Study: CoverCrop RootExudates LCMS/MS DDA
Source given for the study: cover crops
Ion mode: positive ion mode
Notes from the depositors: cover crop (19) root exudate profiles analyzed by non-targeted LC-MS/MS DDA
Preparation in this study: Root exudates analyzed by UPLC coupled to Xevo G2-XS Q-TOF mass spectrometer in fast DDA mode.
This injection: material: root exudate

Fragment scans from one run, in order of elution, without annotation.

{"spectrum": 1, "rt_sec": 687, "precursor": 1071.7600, "data": [[910.579,100.00],[1038.170,91.94],[1021.557,89.22],[903.275,78.40],[678.986,75.68],[854.511,75.68],[728.312,72.96],[772.577,72.96],[444.390,70.29],[1066.033,70.29],[772.420,62.18],[816.462,62.18],[949.581,59.47],[703.119,56.75],[972.157,56.75],[996.199,56.75],[930.133,54.07],[466.332,51.36]]}

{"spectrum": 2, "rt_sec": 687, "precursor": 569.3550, "data": [[529.248,100.00],[483.314,63.53],[469.361,62.33],[133.091,52.59],[279.177,50.60],[222.136,48.23],[515.968,48.23],[475.255,37.64],[235.114,35.30],[89.062,34.10],[133.084,34.10],[355.206,34.10],[299.203,32.93],[499.311,32.93],[391.132,31.76],[447.398,31.76],[483.247,31.76],[287.097,29.42]]}

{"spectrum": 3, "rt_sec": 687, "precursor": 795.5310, "data": [[791.361,100.00],[161.151,90.26],[612.064,90.26],[750.413,87.81],[577.282,75.61],[98.931,63.42],[518.209,63.42],[118.098,61.00],[664.435,61.00],[281.179,58.55],[456.105,58.55],[764.307,58.55],[769.898,58.55],[430.042,56.10],[643.406,48.81],[677.187,48.81],[738.441,48.81],[780.280,48.81]]}

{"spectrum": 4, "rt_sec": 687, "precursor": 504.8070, "data": [[422.444,100.00],[349.188,66.67],[388.339,66.67],[444.354,54.19],[463.357,45.85],[263.200,41.67],[465.294,41.67],[488.298,40.27],[281.965,38.88],[169.004,37.50],[393.147,37.50],[416.362,37.50],[159.144,36.12],[459.386,36.12],[220.129,34.73],[404.214,34.73],[418.977,34.73],[295.168,33.33]]}

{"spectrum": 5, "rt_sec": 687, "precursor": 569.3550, "data": [[133.084,100.00],[89.056,48.97],[200.960,39.17],[123.083,35.27],[402.256,29.38],[428.449,29.38],[371.244,28.40],[177.119,27.42],[258.000,25.47],[348.897,25.47],[404.191,25.47],[371.216,23.50],[462.938,23.50],[472.540,23.50],[359.244,22.53],[507.801,22.53],[227.187,21.55],[232.214,21.55]]}

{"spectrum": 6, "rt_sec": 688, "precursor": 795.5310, "data": [[451.028,100.00],[421.972,94.12],[732.666,75.02],[369.242,69.15],[779.183,61.75],[234.183,60.28],[281.192,60.28],[492.405,60.28],[159.141,52.94],[713.995,52.94],[754.389,51.47],[595.182,50.00],[561.306,48.53],[421.269,45.59],[761.960,45.59],[298.999,44.12],[613.890,42.65],[109.063,41.19]]}

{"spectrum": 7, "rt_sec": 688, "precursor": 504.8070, "data": [[482.813,100.00],[488.421,93.49],[471.101,82.62],[181.051,80.46],[176.143,73.95],[336.362,67.38],[348.782,63.08],[355.294,56.51],[236.173,54.36],[313.277,54.36],[424.798,54.36],[405.200,52.20],[297.187,50.00],[377.142,50.00],[390.198,50.00],[477.316,50.00],[281.189,47.85],[322.149,47.85]]}

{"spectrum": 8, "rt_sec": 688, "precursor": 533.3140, "data": [[491.413,100.00],[161.120,89.82],[455.952,86.43],[279.186,83.09],[285.185,83.09],[281.199,77.97],[505.833,74.58],[183.069,69.52],[307.279,55.95],[475.299,52.56],[471.176,50.84],[109.105,47.47],[445.278,44.08],[309.723,42.38],[306.108,40.68],[373.138,40.68],[479.352,40.68],[493.301,37.29]]}

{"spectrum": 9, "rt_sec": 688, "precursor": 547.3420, "data": [[322.130,100.00],[507.281,97.04]]}

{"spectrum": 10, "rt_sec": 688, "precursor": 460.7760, "data": [[185.142,100.00],[165.192,95.64],[194.084,73.92],[340.024,71.74],[420.284,67.38],[202.070,65.25],[402.343,60.88],[267.176,56.52],[305.688,56.52],[165.065,54.34],[296.194,54.34],[299.201,54.34],[392.737,54.34],[415.306,54.34],[398.374,52.16],[119.086,47.82],[167.092,45.66],[276.198,45.66]]}

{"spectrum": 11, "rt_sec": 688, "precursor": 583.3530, "data": [[190.055,100.00],[548.452,97.11],[89.059,55.06],[457.328,53.61],[281.196,52.17],[547.382,49.41],[342.175,44.90],[322.651,43.46],[303.082,40.57],[304.017,40.57],[331.168,37.68],[425.265,37.68],[452.146,37.68],[538.929,37.68],[567.446,37.68],[140.070,36.21],[327.206,36.21],[290.204,34.77]]}

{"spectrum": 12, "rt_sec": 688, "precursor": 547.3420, "data": [[529.343,100.00],[149.021,90.41],[194.057,90.41],[213.024,80.78],[468.281,76.93],[488.957,71.19]]}

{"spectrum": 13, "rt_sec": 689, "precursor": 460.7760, "data": [[201.173,100.00],[258.194,88.91],[443.353,62.53],[243.182,48.61],[216.181,45.84],[251.080,45.84],[317.099,43.07],[159.012,40.29],[144.090,37.49],[163.077,37.49],[197.135,34.72],[266.991,34.72],[378.147,34.72],[403.320,33.33],[210.029,31.95],[328.239,31.95],[225.160,30.56],[297.243,30.56]]}

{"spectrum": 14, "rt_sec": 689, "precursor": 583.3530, "data": [[583.354,100.00],[133.086,21.65],[177.115,9.70],[133.093,9.30],[267.221,6.61],[371.237,6.46],[311.089,6.02],[554.371,6.02],[236.152,5.73],[527.302,5.44],[227.117,5.29],[184.984,5.14],[283.189,5.00],[414.129,4.85],[455.749,4.85],[523.327,4.56],[205.142,4.41],[263.929,4.41]]}

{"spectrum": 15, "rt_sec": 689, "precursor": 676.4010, "data": [[636.376,100.00]]}

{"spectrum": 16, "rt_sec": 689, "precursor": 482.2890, "data": [[100.117,100.00],[89.062,77.18],[257.223,56.54],[441.337,55.45],[300.191,53.27],[283.172,52.18],[133.088,48.94],[225.178,47.85],[438.340,47.85],[474.693,46.76],[401.215,39.13],[465.237,38.04],[158.965,36.96],[441.312,35.87],[204.115,33.72],[271.170,30.45],[313.170,29.36],[134.095,28.27]]}

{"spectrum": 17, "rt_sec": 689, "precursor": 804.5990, "data": [[804.595,100.00],[787.587,51.66],[133.085,38.84],[285.278,18.73],[787.560,17.30],[89.059,16.69],[788.562,14.45],[265.161,14.25],[622.885,13.84],[177.113,12.62],[373.312,12.01],[221.136,11.80],[113.120,10.78],[329.301,10.78],[788.597,10.73],[241.249,9.77],[524.409,8.95],[550.184,7.73]]}

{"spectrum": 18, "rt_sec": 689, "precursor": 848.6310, "data": [[848.628,100.00],[831.606,19.53],[265.173,11.22],[89.061,10.72],[353.235,10.01],[285.282,9.71],[832.637,8.19],[831.622,8.01],[832.613,7.69],[353.219,7.44],[520.313,6.30],[645.400,5.80],[601.276,5.55],[152.149,5.29],[526.255,4.92],[842.740,4.54],[222.152,4.41],[741.348,4.41]]}

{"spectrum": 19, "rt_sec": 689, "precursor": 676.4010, "data": [[671.677,100.00],[98.102,66.01]]}

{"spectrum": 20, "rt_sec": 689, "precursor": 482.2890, "data": [[482.286,100.00],[471.937,37.53],[133.084,35.13],[89.064,32.58],[195.114,31.14],[442.707,31.14],[117.112,30.45],[419.237,23.36],[367.156,21.24],[218.133,20.53],[133.090,19.83],[442.381,19.12],[357.145,18.41],[408.316,17.71],[239.146,16.99],[283.186,16.99],[265.200,16.29],[443.303,16.29]]}

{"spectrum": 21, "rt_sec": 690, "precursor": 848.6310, "data": [[848.631,100.00],[831.618,33.84],[133.097,29.27],[329.311,15.61],[133.087,14.37],[177.111,12.79],[832.626,12.79],[89.060,8.46],[746.330,8.25],[826.940,8.25],[831.571,8.25],[807.411,7.81],[407.318,7.16],[575.448,7.16],[175.102,6.94],[175.132,5.86],[377.187,5.86],[699.536,5.86]]}

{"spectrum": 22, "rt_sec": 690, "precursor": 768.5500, "data": [[768.556,100.00],[669.454,45.14],[210.155,7.08],[211.153,6.95],[228.167,6.33],[210.145,5.75],[668.442,5.54],[670.471,5.31],[196.138,3.54],[416.275,3.16],[719.504,2.90],[214.149,2.83],[228.157,2.65],[670.443,2.51],[229.153,2.25],[303.177,2.25],[669.507,2.19],[668.465,2.12]]}

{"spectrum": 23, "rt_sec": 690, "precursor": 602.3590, "data": [[268.125,100.00],[432.087,83.60],[383.192,59.03],[245.074,54.10],[566.473,52.45],[585.392,49.17],[117.055,47.55],[562.314,47.55],[161.021,45.90],[282.191,44.24],[297.169,42.63],[552.313,42.63],[494.981,39.35],[561.324,39.35],[561.371,39.35],[191.119,37.70],[324.254,37.70],[585.306,37.70]]}

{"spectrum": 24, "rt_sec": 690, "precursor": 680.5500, "data": [[325.285,100.00],[359.183,91.88],[528.661,89.81],[552.251,79.62],[663.452,69.39],[343.188,63.26],[239.097,57.16],[229.072,55.10],[639.414,55.10],[241.116,53.06],[293.136,51.03],[675.283,51.03],[387.170,49.00],[483.345,49.00],[553.794,49.00],[621.330,49.00],[634.355,49.00],[638.363,46.94]]}

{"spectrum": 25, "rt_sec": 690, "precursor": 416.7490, "data": [[95.086,100.00],[344.302,83.34],[261.144,77.09],[382.208,72.88],[376.264,70.84],[249.228,60.43],[284.940,60.43],[334.855,58.33],[347.159,56.23],[119.086,54.15],[133.094,52.08],[173.048,50.00],[219.208,50.00],[399.322,50.00],[373.144,47.92],[377.273,47.92],[398.332,47.92],[81.068,45.82]]}

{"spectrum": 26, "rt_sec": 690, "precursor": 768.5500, "data": [[768.552,100.00],[669.443,18.24],[210.150,15.22],[211.152,8.65],[175.145,8.58],[228.168,7.34],[541.364,6.03],[196.135,4.94],[670.437,4.87],[189.165,4.40],[115.083,4.02],[493.321,3.56],[764.218,3.48],[228.154,3.40],[117.096,3.32],[191.127,3.01],[484.369,2.78],[541.333,2.78]]}

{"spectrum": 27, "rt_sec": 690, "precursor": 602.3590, "data": [[483.370,100.00],[235.195,64.92],[421.249,59.66],[546.904,57.88],[595.243,56.14],[228.056,54.36],[562.321,52.63],[155.116,49.13],[275.054,49.13],[325.092,49.13],[417.808,49.13],[405.335,47.37],[587.218,47.37],[221.093,45.61],[374.288,45.61],[548.623,45.61],[189.025,42.10],[374.126,42.10]]}

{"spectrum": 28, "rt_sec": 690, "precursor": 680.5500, "data": [[346.914,100.00],[183.137,74.98],[265.210,55.93],[338.143,51.16],[614.417,46.43],[139.994,44.03],[525.342,42.82],[443.993,38.09],[563.306,38.09],[652.858,35.71],[460.704,34.50],[325.192,32.14],[391.185,32.14],[475.252,32.14],[663.375,32.14],[145.105,30.93],[377.184,30.93],[243.072,29.75]]}

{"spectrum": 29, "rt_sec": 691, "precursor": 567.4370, "data": [[89.061,100.00],[289.102,92.85],[133.088,47.18],[525.346,43.60],[175.121,40.95],[177.110,40.05],[72.089,37.37],[85.110,32.05],[141.163,26.70],[369.707,26.70],[437.013,24.03],[196.143,23.15],[382.339,23.15],[518.320,23.15],[83.089,22.24],[379.251,22.24],[127.143,21.36],[276.826,20.48]]}

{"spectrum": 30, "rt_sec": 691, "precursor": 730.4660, "data": [[730.477,100.00],[696.423,1.46],[529.243,1.35],[389.201,1.08],[469.404,1.05],[453.111,0.97],[473.229,0.92],[239.148,0.89],[175.128,0.78],[89.061,0.76],[550.280,0.70],[561.277,0.70],[608.363,0.70],[632.813,0.65],[712.421,0.65],[197.132,0.62],[517.360,0.62],[713.430,0.62]]}

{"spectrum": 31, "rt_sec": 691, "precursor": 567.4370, "data": [[177.127,100.00],[111.121,90.59],[381.245,70.54],[133.091,60.49],[449.800,56.46],[485.350,51.75],[453.319,50.57],[385.183,48.22],[177.109,47.04],[89.066,45.86],[89.059,44.69],[510.330,44.69],[510.657,43.51],[207.186,41.16],[427.256,41.16],[551.825,38.80],[517.573,37.63],[525.856,35.27]]}

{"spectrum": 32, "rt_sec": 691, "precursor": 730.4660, "data": [[730.475,100.00],[561.302,2.83],[181.050,1.84],[451.109,1.12],[689.439,1.12],[302.277,1.09],[669.642,1.09],[263.885,1.07],[669.458,1.07],[453.113,1.04],[153.999,1.01],[712.243,1.01],[379.185,0.96],[133.088,0.91],[563.523,0.91],[117.097,0.83],[309.194,0.83],[655.312,0.77]]}

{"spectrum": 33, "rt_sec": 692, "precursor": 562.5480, "data": [[281.298,100.00],[282.285,49.73],[281.310,23.16],[389.305,15.07],[345.224,12.60],[335.166,12.10],[285.103,11.87],[83.086,11.37],[432.121,11.37],[545.388,9.88],[282.270,9.39],[227.104,9.15],[297.173,9.15],[544.389,9.15],[449.253,8.90],[460.436,8.65],[282.304,8.40],[341.181,8.40]]}

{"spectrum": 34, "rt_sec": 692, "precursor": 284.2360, "data": [[199.103,100.00],[96.095,93.72],[93.070,92.17],[173.122,92.17],[111.117,90.62],[179.120,84.34],[108.099,79.68],[174.098,67.18],[159.113,64.82],[81.072,64.01],[183.121,64.01],[100.961,62.49],[171.102,60.91],[173.097,57.80],[215.116,57.80],[184.119,56.25],[182.111,54.66],[146.106,51.55]]}

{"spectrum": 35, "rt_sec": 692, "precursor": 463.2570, "data": [[355.221,100.00],[355.236,49.08],[356.224,44.68],[391.208,14.65],[356.240,13.89],[356.256,13.89],[418.317,13.52],[179.115,13.14],[263.128,12.39],[89.060,11.26],[422.236,10.89],[210.090,10.51],[363.229,10.51],[321.218,10.14],[405.325,9.39],[309.251,9.01],[318.213,9.01],[347.268,9.01]]}

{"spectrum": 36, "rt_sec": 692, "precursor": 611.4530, "data": [[133.088,100.00],[297.186,86.69],[291.133,71.85],[89.059,65.15],[255.102,43.70],[333.151,35.55],[371.137,32.58],[177.112,31.11],[113.132,30.36],[279.174,30.36],[316.150,29.62],[241.114,28.15],[133.098,26.66],[161.121,26.66],[567.469,25.92],[533.455,24.43],[399.209,22.22],[575.357,22.22]]}

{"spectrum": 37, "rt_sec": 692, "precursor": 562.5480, "data": [[281.293,100.00],[281.306,73.85],[462.225,29.94],[282.284,22.72],[526.342,21.64],[121.107,19.12],[296.103,18.04],[282.301,17.62],[522.333,16.60],[283.281,16.24],[227.110,15.88],[478.318,14.43],[307.189,13.70],[545.362,13.70],[285.273,11.91],[287.119,11.18],[417.247,11.18],[484.290,11.18]]}

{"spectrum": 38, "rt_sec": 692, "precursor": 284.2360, "data": [[109.105,100.00],[184.123,94.64],[189.123,55.32],[147.089,51.32],[117.076,47.32],[183.120,43.32],[110.107,41.71],[175.069,36.10],[94.074,35.29],[213.130,35.29],[242.274,34.49],[211.157,32.88],[97.064,29.68],[182.098,29.68],[160.990,28.88],[237.145,28.88],[188.114,28.44],[188.124,26.63]]}

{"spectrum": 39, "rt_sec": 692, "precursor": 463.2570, "data": [[355.221,100.00],[355.240,70.59],[354.236,21.81],[382.397,17.28],[85.070,15.63],[182.086,15.63],[427.356,15.63],[422.233,15.23],[195.093,14.41],[350.189,13.58],[358.231,12.35],[375.321,11.94],[423.303,11.52],[460.100,11.52],[86.100,10.29],[142.087,10.29],[179.069,9.88],[422.311,9.88]]}

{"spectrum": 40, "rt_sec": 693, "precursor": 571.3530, "data": [[571.353,100.00],[133.088,95.88],[360.785,62.49],[278.190,47.40],[567.958,46.32],[553.333,45.24],[207.184,42.02],[506.296,42.02],[531.279,42.02],[531.423,42.02],[380.163,40.94],[505.820,39.86],[109.109,37.70],[497.829,36.62],[549.321,36.62],[69.042,35.54],[458.300,35.54],[311.688,31.25]]}

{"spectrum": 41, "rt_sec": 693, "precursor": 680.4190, "data": [[680.413,100.00],[158.102,33.94],[278.013,33.94],[649.875,18.30],[635.334,16.97],[526.315,15.64],[621.448,13.97],[432.950,11.98],[563.837,9.65],[554.298,9.31],[428.821,8.98],[456.943,8.98],[536.224,8.65],[607.424,8.32],[637.340,8.32],[497.232,7.98],[639.410,7.98],[648.387,7.98]]}

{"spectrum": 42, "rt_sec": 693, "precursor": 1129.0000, "data": [[708.992,100.00],[1079.989,70.82],[636.864,55.54],[1026.835,50.00],[1051.963,45.82],[1087.951,45.82],[1088.427,45.82],[1047.951,38.89],[629.314,34.72],[709.304,34.72],[812.294,31.93],[474.291,29.15],[1111.021,29.15],[377.172,27.77],[776.446,27.77],[860.466,27.77],[1097.463,27.77],[1083.642,26.38]]}

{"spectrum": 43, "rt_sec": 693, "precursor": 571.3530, "data": [[402.265,100.00],[133.093,64.39],[164.080,43.71],[186.127,41.39],[430.279,40.24],[531.219,39.10],[419.245,37.95],[70.066,35.66],[175.134,32.20],[241.023,32.20],[295.085,32.20],[401.747,32.20],[483.253,32.20],[149.127,28.76],[280.104,28.76],[389.242,28.76],[556.221,28.76],[535.572,27.59]]}

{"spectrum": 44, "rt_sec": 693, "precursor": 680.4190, "data": [[680.419,100.00],[212.121,17.08],[603.930,14.44],[569.223,10.83],[117.094,10.59],[518.301,10.59],[640.403,10.35],[199.176,9.86],[583.254,8.42],[659.835,8.18],[352.131,7.46],[639.238,7.22],[211.118,6.49],[587.375,6.49],[353.216,6.02],[427.268,6.02],[663.549,6.02],[478.225,5.53]]}

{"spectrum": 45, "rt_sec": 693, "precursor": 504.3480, "data": [[504.343,100.00],[464.277,57.01],[177.055,53.95],[427.451,45.81],[393.206,43.78],[259.106,41.74],[378.227,39.71],[400.981,39.71],[463.291,36.64],[462.431,33.58],[237.220,31.54],[117.089,27.49],[81.070,26.47],[401.997,26.47],[468.223,26.47],[424.154,25.44],[446.482,25.44],[87.046,24.42]]}

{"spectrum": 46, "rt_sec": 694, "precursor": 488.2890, "data": [[153.103,100.00],[281.192,84.10],[317.294,81.80],[81.067,75.00],[275.203,75.00],[327.139,75.00],[359.184,75.00],[251.126,68.20],[283.178,68.20],[241.150,61.35],[421.239,54.55],[469.262,54.55],[211.112,52.28],[447.180,52.28],[247.207,47.72],[382.717,47.72],[420.108,47.72],[452.360,45.45]]}

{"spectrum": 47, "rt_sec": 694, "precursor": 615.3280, "data": [[337.180,100.00],[600.312,42.66],[302.228,40.55],[281.197,36.37],[580.392,32.86],[575.402,32.16],[178.122,29.37],[315.726,25.86],[137.112,25.18],[170.121,25.18],[605.452,25.18],[132.994,22.38],[463.297,20.28],[126.048,19.57],[134.090,18.88],[82.954,16.78],[528.304,16.08],[251.238,14.69]]}

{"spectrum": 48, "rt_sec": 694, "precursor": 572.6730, "data": [[278.206,100.00],[321.251,69.11],[486.799,54.31],[493.353,53.07],[140.076,51.82],[405.421,50.62],[336.022,46.89],[561.848,43.20],[356.126,39.49],[211.119,38.27],[259.145,37.02],[330.263,37.02],[114.898,34.56],[525.293,34.56],[537.431,34.56],[460.351,32.09],[221.140,30.84],[281.188,30.84]]}

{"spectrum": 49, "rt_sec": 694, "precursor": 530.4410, "data": [[515.453,100.00],[516.451,74.99],[443.388,71.63],[161.024,18.91],[418.197,17.56],[316.236,16.89],[319.197,16.89],[423.771,16.89],[248.072,16.22],[251.104,16.22],[293.223,15.54],[473.290,14.18],[230.052,13.51],[322.179,13.51],[394.327,13.51],[512.450,13.51],[521.312,13.51],[278.143,12.84]]}

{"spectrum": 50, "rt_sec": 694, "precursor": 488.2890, "data": [[353.698,100.00],[321.185,96.22],[426.303,92.45],[422.227,75.46],[401.846,58.46],[158.964,56.61],[281.189,56.61],[479.502,54.72],[472.413,47.17],[479.304,47.17],[229.252,45.28],[425.335,45.28],[395.295,43.39],[213.860,41.50],[179.149,39.62],[342.241,39.62],[427.360,39.62],[208.174,37.73]]}

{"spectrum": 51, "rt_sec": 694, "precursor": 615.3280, "data": [[567.336,100.00],[561.372,75.61],[285.162,71.98],[454.398,68.27],[545.516,57.30],[575.278,52.45],[359.203,46.33],[596.714,42.66],[277.102,41.47],[337.189,40.25],[173.117,36.58],[321.155,34.14],[561.818,31.71],[244.186,30.49],[348.173,30.49],[449.165,30.49],[413.210,29.26],[254.085,28.04]]}

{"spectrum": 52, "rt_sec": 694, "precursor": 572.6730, "data": [[572.679,100.00],[133.098,12.26],[532.264,10.90],[365.077,10.22],[317.132,9.54],[191.149,8.17],[531.299,8.17],[526.157,7.83],[99.048,7.49],[117.055,7.49],[491.190,7.49],[275.129,7.15],[445.335,7.15],[359.287,6.81],[377.876,6.81],[453.161,6.81],[487.040,6.81],[490.369,6.81]]}

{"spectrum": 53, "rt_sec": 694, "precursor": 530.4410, "data": [[515.446,100.00],[515.482,98.56],[275.082,73.57],[516.450,67.81],[173.082,63.27],[475.096,51.49],[399.290,48.53],[473.325,45.60],[469.119,41.19],[212.123,36.79],[490.315,36.79],[211.116,33.82],[463.152,33.82],[180.171,32.35],[375.171,32.35],[482.251,32.35],[397.349,30.89],[449.384,30.89]]}

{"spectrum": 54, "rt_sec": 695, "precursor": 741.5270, "data": [[668.449,100.00],[741.536,98.05],[210.150,40.21],[669.441,17.22],[669.464,15.17],[228.165,12.72],[688.661,7.81],[196.131,6.52],[74.098,6.48],[541.346,5.72],[441.305,4.57],[211.150,4.32],[229.162,4.00]]}

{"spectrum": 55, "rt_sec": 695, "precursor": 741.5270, "data": [[741.538,100.00],[668.451,81.45],[210.151,46.04],[669.453,37.96],[228.162,13.85],[541.344,8.99],[542.359,5.95],[196.151,4.12],[211.152,3.95],[196.137,3.57],[139.926,3.26]]}

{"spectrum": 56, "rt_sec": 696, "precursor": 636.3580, "data": [[597.433,100.00],[356.054,90.17],[424.918,68.86],[315.135,67.20],[146.106,65.59],[117.092,63.94],[416.326,55.72],[618.414,55.72],[341.289,54.11],[450.395,50.80],[608.384,45.89],[341.185,44.26],[592.216,44.26],[275.153,42.63],[618.486,42.63],[234.192,40.97],[394.328,40.97],[395.081,40.97]]}

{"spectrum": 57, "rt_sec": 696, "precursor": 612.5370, "data": [[283.264,100.00],[255.235,95.51],[284.270,13.06],[256.233,10.17],[545.275,8.02],[324.194,4.04]]}

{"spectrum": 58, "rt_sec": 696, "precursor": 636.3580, "data": [[353.181,100.00],[581.237,95.44],[135.123,90.88],[209.073,88.60],[455.315,84.05],[356.206,81.77],[605.303,79.49],[607.331,79.49],[398.112,77.28],[144.946,75.00],[591.185,75.00],[413.765,70.44],[573.300,68.16],[281.200,65.88],[322.189,65.88],[595.345,63.60],[211.107,61.33],[455.978,61.33]]}

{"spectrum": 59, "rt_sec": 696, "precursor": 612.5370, "data": [[255.233,100.00],[283.267,83.01],[283.257,30.57],[284.274,16.26],[256.238,10.14],[384.309,4.17],[227.211,4.06],[211.119,4.04]]}

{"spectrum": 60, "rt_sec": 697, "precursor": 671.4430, "data": [[211.156,100.00],[210.149,90.67],[196.134,41.75],[229.163,30.88],[228.163,28.03],[197.138,26.34],[543.353,21.07],[212.150,20.04],[100.118,18.73],[544.351,16.86],[558.367,16.32],[212.161,16.13],[544.373,14.40],[215.148,14.06],[213.159,13.09],[198.136,12.60],[214.142,11.29],[216.149,9.84]]}

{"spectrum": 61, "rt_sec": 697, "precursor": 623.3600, "data": [[580.378,100.00],[278.260,68.86],[582.342,57.82],[369.170,56.49],[477.333,53.27],[537.281,52.62],[565.450,36.36],[463.296,34.60],[486.404,34.43],[463.312,34.31],[141.132,33.76],[352.908,25.99],[281.195,25.33],[285.176,25.33],[605.389,25.33],[367.136,24.68],[587.894,22.08],[404.219,21.44]]}

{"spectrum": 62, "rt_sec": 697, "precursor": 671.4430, "data": [[671.445,100.00],[210.151,70.12],[211.151,45.21],[212.157,38.77],[544.361,26.42],[196.133,20.70],[196.143,20.04],[214.145,18.73],[228.166,14.60],[215.147,14.59],[197.140,12.43],[543.353,12.25],[229.167,11.69],[228.153,11.48],[229.158,9.46],[230.169,9.41],[654.445,6.68],[213.157,6.48]]}

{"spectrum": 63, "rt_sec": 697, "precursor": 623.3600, "data": [[463.306,100.00],[369.171,81.82],[496.782,64.47],[285.146,61.15],[339.173,52.06],[295.162,41.31],[235.098,40.51],[423.240,39.68],[464.323,38.02],[312.182,36.36],[212.158,35.53],[105.036,31.40],[583.349,28.93],[323.145,27.27],[557.721,27.27],[583.405,27.27],[237.224,23.14],[349.235,23.14]]}

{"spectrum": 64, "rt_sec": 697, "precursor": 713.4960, "data": [[668.448,100.00],[713.506,54.88],[210.149,47.39],[669.452,36.35],[196.134,12.72],[228.160,12.37],[541.349,7.34],[214.144,4.00]]}

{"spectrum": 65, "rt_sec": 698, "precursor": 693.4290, "data": [[693.438,100.00],[692.437,15.08],[693.495,0.88]]}

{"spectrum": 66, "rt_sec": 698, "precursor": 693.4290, "data": [[693.440,100.00],[692.437,15.98],[693.339,0.65],[693.655,0.50]]}

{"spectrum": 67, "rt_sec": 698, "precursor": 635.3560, "data": [[615.427,100.00],[592.389,65.49],[237.083,62.08],[427.272,58.63],[280.107,52.85],[283.261,47.11],[153.077,44.82],[575.325,44.82],[607.308,44.82],[175.138,34.47],[594.791,34.47],[140.117,33.33],[589.423,31.04],[140.064,29.88],[213.126,29.88],[283.200,29.88],[618.617,29.88],[288.234,28.73]]}

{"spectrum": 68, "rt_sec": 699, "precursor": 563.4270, "data": [[227.110,100.00],[297.187,82.04],[441.809,77.66],[422.290,41.02],[210.174,35.89],[408.930,31.52],[209.101,26.37],[394.102,24.18],[556.646,22.71],[299.191,21.98],[545.375,21.24],[123.938,20.51],[401.156,20.51],[463.282,20.51],[494.384,20.51],[282.142,19.79],[123.117,19.06],[100.115,18.32]]}

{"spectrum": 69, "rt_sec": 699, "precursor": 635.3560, "data": [[282.192,100.00],[577.105,45.98],[212.125,42.90],[211.109,40.86],[281.192,36.77],[375.217,35.75],[251.154,30.65],[290.219,30.65],[117.091,29.62],[591.344,28.60],[500.368,27.57],[358.205,26.56],[566.227,26.56],[499.190,25.54],[249.120,24.51],[289.153,24.51],[317.255,24.51],[608.383,24.51]]}

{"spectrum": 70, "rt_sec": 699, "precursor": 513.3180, "data": [[275.108,100.00],[495.322,77.65],[218.211,66.79],[276.118,53.15],[118.095,42.24],[304.232,39.53],[275.120,35.43],[390.791,35.43],[313.187,34.07],[427.325,32.69],[453.372,32.69],[143.095,31.33],[211.112,31.33],[394.895,31.33],[428.321,31.33],[338.193,29.98],[437.297,29.98],[175.845,28.62]]}

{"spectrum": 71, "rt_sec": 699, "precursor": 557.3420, "data": [[476.291,100.00],[133.088,77.75],[517.292,73.83],[221.144,64.21],[489.302,60.50],[275.123,56.79],[319.126,53.08],[513.864,48.15],[319.146,40.73],[532.701,40.73],[498.372,39.50],[245.105,37.02],[311.301,37.02],[181.085,35.79],[312.364,35.79],[466.463,35.79],[293.168,34.57],[290.167,33.33]]}

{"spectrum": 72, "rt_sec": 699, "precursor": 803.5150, "data": [[803.515,100.00],[206.141,2.94],[795.387,2.04],[728.343,1.76],[83.091,1.19],[185.132,1.14],[150.029,1.02],[161.090,0.94],[703.398,0.94],[786.724,0.94],[105.070,0.90],[177.111,0.86],[467.359,0.86],[607.316,0.86],[436.219,0.82],[467.195,0.82],[537.259,0.82],[555.862,0.82]]}

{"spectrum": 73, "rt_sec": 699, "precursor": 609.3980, "data": [[609.393,100.00],[147.100,17.64],[211.113,13.00],[297.205,11.59],[233.182,11.30],[319.397,11.02],[369.168,11.02],[117.098,9.33],[282.302,9.05],[291.129,9.05],[179.118,8.48],[597.846,8.20],[99.081,7.63],[118.099,7.63],[565.349,7.63],[199.113,7.35],[323.271,7.35],[366.691,7.35]]}

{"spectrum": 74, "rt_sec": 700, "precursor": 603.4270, "data": [[235.109,100.00],[402.167,66.65],[521.327,55.06],[541.432,52.17],[543.402,52.17],[260.131,50.71],[519.312,49.26],[539.249,46.37],[373.673,42.01],[327.215,40.58],[577.339,40.58],[438.407,39.12],[445.318,39.12],[471.176,37.67],[279.182,36.24],[186.119,34.78],[529.351,34.78],[538.306,34.78]]}
